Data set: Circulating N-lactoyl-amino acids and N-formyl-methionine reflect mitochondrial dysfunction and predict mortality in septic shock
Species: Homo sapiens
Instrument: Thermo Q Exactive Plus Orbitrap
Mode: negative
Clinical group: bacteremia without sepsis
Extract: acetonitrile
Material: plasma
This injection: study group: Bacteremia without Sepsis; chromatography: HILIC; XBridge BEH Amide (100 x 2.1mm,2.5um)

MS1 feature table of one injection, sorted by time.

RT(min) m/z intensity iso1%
3.20 383.013 1.3e5 -
3.20 763.320 1.3e5 42
3.20 202.072 1.3e5 -
3.20 296.617 1.3e5 -
3.20 200.057 1.2e5 -
3.20 580.313 1.2e5 -
3.20 281.020 1.1e5 -
3.20 404.112 1.1e5 -
3.20 166.861 1.1e5 -
3.20 300.068 1.0e5 -
3.20 134.047 9.4e4 -
3.20 509.276 9.3e4 -
3.20 599.108 8.4e4 -
3.20 311.071 8.3e4 -
3.20 211.098 8.2e4 -
3.20 324.762 7.6e4 -
3.20 135.971 7.3e4 -
3.20 140.035 7.2e4 -
3.20 257.043 6.4e4 -
3.20 281.194 6.3e4 -
3.20 320.164 5.6e4 -
3.20 219.024 5.3e4 -
3.20 281.115 5.2e4 -
3.20 123.009 5.2e4 -
3.20 280.883 4.9e4 -
3.20 402.689 4.6e4 -
3.22 136.892 7.6e5 -
3.22 149.987 7.3e5 -
3.22 96.970 7.0e5 -
3.22 364.173 6.3e5 42
3.22 193.062 5.4e5 11
3.22 315.042 4.0e5 15
3.22 299.050 3.8e5 22
3.22 265.061 3.1e5 -
3.22 214.028 3.1e5 21
3.22 135.895 2.9e5 -
3.22 449.310 2.9e5 -
3.22 98.967 2.8e5 -
3.22 219.037 2.8e5 -
3.22 526.248 2.7e5 30
